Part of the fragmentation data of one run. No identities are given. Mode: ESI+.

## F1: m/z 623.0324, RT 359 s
269.9212:6|289.9294:8|291.9248:6|329.9459:5|331.9423:14|351.9483:9|352.9354:5|353.9440:6|393.9620:25|413.9694:16|415.9619:13|455.9823:22|457.9786:7|475.9884:22|477.9846:37|478.9821:5|540.0031:100|541.0027:10|558.0138:26|559.0164:5|583.3911:45|583.8917:37|584.3926:12|584.8970:5|619.4014:26|619.9030:50|620.4060:23|623.0319:82

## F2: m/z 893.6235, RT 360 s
891.6061:1|893.6228:100

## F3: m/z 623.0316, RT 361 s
125.9611:5|269.9215:7|289.9299:6|290.9130:5|291.9229:6|311.9344:5|329.9465:5|331.9400:14|351.9488:9|353.9426:5|393.9621:22|413.9665:13|415.9644:14|455.9821:22|457.9789:7|475.9889:21|477.9838:42|540.0030:100|541.0047:10|558.0139:28|583.3892:43|583.8914:44|584.3945:13|619.4005:20|619.9033:44|620.4055:27|620.9065:7|623.0319:68

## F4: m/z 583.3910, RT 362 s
553.3596:1|583.3907:100

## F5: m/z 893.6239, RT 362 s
891.6060:5|893.6232:100

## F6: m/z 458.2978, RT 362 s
104.9588:11|110.0379:6|128.9221:3|158.9390:7|172.9549:13|186.9717:6|223.1335:8|240.9496:7|251.1336:4|458.2976:100

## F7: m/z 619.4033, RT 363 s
125.9600:3|131.0387:2|289.9279:3|331.9419:4|351.9474:4|352.9367:2|393.9600:9|395.9545:2|413.9689:7|415.9651:6|455.9790:7|457.9785:3|475.9889:12|477.9853:23|478.9854:2|540.0031:70|541.0086:8|558.0155:26|559.0176:2|582.3813:7|582.8820:4|583.3905:69|583.8914:38|584.3936:14|584.9008:5|617.4065:8|617.9011:4|619.4025:100

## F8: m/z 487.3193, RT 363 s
104.9610:1|157.0963:1|172.9527:1|186.9721:1|214.9489:1|229.1348:1|466.2907:1|466.7946:1|487.3183:100

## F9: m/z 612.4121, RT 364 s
228.9635:1|582.3831:1|583.3909:3|583.8950:1|610.7025:1|612.4117:100

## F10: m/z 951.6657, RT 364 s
951.6664:100

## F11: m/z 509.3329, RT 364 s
104.9605:1|214.9451:1|229.1362:1|252.2508:1|256.2469:2|283.2476:2|294.3000:2|365.3439:1|397.3343:3|427.2511:1|488.3094:1|498.8169:1|506.3089:1|506.4792:1|509.3326:100

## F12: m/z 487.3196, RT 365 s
104.9575:1|229.1322:1|466.2951:2|466.7967:1|487.3192:100

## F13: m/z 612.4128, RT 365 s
611.3879:2|611.8892:1|612.4126:100

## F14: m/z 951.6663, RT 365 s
951.6659:100

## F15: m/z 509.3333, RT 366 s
104.9594:1|176.0386:2|184.8646:2|229.1355:2|245.1093:1|252.2527:4|256.2462:2|283.2471:2|308.3182:7|351.3243:2|365.3441:2|397.3351:11|398.3356:4|487.3181:1|488.3119:2|488.8137:1|489.3149:1|507.3568:1|509.3333:100

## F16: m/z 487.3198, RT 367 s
229.1367:1|466.2960:2|466.7969:1|467.2956:1|487.3188:100

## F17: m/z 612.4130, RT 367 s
611.3934:2|611.8970:1|612.4121:100

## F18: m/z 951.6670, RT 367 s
951.6658:100

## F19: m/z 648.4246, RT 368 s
244.1116:4|612.4113:100|612.9136:62|613.4171:22|613.9160:6|645.4023:3|645.7466:2|646.4273:2|648.4226:81

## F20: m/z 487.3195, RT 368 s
466.2967:2|466.7966:1|487.3189:100

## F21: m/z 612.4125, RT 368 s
582.3791:1|612.4125:100

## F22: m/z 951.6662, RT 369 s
949.6478:1|951.6660:100

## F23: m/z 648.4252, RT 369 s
244.1108:5|604.3970:2|612.4127:100|612.9150:70|613.4159:23|613.9174:8|645.4105:2|646.4280:5|646.7106:3|648.4244:92

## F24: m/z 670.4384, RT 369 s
117.0223:1|117.0587:1|195.0646:2|228.9599:1|229.1368:2|244.1174:1|245.1125:1|254.9664:1|441.2469:1|473.2696:3|487.3215:1|519.2580:3|532.3580:1|556.3412:1|582.3781:1|604.3998:1|612.4102:2|612.9095:2|626.4064:1|626.9234:1|634.4271:2|634.9211:1|635.4244:1|641.4318:4|641.9377:4|667.0714:1|668.4363:1|670.4377:100

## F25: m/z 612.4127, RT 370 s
582.3828:1|610.7186:1|612.4126:100

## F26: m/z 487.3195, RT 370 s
104.9580:1|186.9710:1|228.2105:1|229.1308:1|466.2947:2|485.3345:1|487.3192:100

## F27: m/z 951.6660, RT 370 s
949.6505:3|951.6656:100

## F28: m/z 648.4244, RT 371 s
131.0393:3|244.1106:8|301.1969:3|604.3975:3|611.4052:5|611.9070:5|612.4131:91|612.9135:72|613.4166:21|613.9193:7|625.7360:2|645.0774:2|645.4196:3|645.7473:3|646.4229:8|646.7059:3|648.4233:100

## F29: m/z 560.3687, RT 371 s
123.0851:1|176.0398:1|183.1291:1|214.9490:2|229.1354:2|301.1957:5|302.2020:2|344.1740:1|360.1809:3|486.4267:1|487.3183:2|498.3072:1|516.3410:12|516.8430:11|517.3430:3|519.2665:1|532.3524:1|539.3423:2|556.8378:3|557.3521:4|557.6945:2|557.8444:2|558.0265:2|560.3685:100

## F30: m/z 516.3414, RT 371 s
123.0860:1|228.9633:1|257.2524:1|301.1964:1|444.3779:1|487.3173:1|495.3151:1|495.8177:2|496.3194:1|516.3406:100

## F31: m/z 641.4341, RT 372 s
175.1086:1|611.4047:1|611.9043:1|612.4127:4|612.9115:3|613.4167:1|641.4335:100

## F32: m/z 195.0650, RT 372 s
72.0416:3|83.0252:3|98.0257:3|109.0061:3|110.0381:18|111.0223:2|123.0121:8|138.0373:100|139.0382:3|154.0476:4|195.0634:23

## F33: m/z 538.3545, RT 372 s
95.0497:1|104.9586:1|126.0230:1|157.0933:1|176.0397:1|186.9676:1|200.9274:1|215.1170:1|228.9607:1|256.2458:1|266.9783:1|279.1770:1|282.2657:1|283.2462:1|284.2762:1|284.9948:1|299.0470:1|311.2804:1|323.1507:1|355.0616:2|357.0574:1|497.2812:1|517.3403:1|517.8271:1|527.3334:1|538.3549:100

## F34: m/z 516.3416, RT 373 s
495.3159:2|495.8174:1|496.3170:1|516.3412:100

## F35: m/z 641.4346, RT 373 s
611.4052:1|612.4078:1|641.4341:100

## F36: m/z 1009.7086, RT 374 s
157.0958:1|1009.7081:100

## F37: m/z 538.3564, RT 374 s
104.9589:1|141.0751:1|157.0948:1|200.1167:1|223.0503:1|228.9640:1|256.2431:2|281.2819:1|282.2655:2|284.2845:1|285.0008:1|295.1396:1|301.1999:1|311.2799:2|329.0712:1|355.0575:1|357.0554:1|363.1792:1|371.0963:1|393.3743:1|497.2735:1|516.3463:1|517.3381:1|527.3309:1|527.8320:1|535.2546:1|536.3111:1|538.3549:100

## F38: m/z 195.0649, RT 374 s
83.0237:5|98.0254:4|109.0067:6|110.0386:34|123.0117:15|124.0821:8|138.0375:100|139.0400:7|153.0348:3|154.0463:7|195.0645:27

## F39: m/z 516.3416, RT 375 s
495.3156:2|495.8186:1|516.3411:100

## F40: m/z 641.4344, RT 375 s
640.4189:2|640.9212:1|641.4338:100

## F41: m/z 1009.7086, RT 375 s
1009.7083:100

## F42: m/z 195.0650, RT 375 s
70.0250:4|83.0234:6|98.0251:7|109.0056:2|110.0383:18|111.0334:2|123.0114:17|124.0813:6|136.0449:2|138.0369:100|139.0400:5|153.0402:3|154.0452:5|169.1078:2|195.0646:24

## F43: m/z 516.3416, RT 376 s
495.3165:1|495.8176:1|516.3410:100

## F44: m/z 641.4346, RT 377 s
611.4047:1|641.4341:100

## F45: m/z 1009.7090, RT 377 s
1007.6938:1|1009.7087:100

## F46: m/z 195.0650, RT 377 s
83.0235:4|98.0255:5|110.0384:30|111.0236:3|111.0419:2|123.0123:12|124.0797:6|138.0372:100|139.0406:4|154.0451:6|195.0641:34

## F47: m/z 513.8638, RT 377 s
99.0465:9|157.0966:17|158.0984:9|184.8652:7|214.9463:16|228.9611:14|256.2501:24|283.2473:24|331.1983:7|371.2373:8|495.3171:100|495.8187:45|496.3258:24|496.8176:7

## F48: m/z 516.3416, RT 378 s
495.3155:2|495.8150:1|516.3410:100

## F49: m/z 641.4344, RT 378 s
611.4047:1|641.4343:100

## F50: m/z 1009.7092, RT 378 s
1007.6948:2|1009.7077:100

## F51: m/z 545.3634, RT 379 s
104.9573:1|176.0399:1|228.9611:1|516.3427:4|516.8438:2|524.3378:1|524.8364:1|545.3626:100

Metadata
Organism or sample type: Paenibacillus
Acquired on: impact HD
Preparation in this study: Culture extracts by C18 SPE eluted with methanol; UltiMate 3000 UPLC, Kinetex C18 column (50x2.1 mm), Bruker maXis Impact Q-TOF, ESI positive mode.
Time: 48 h
Treatment: no additive
Medium: BHI
Material: bacterial culture extract
Data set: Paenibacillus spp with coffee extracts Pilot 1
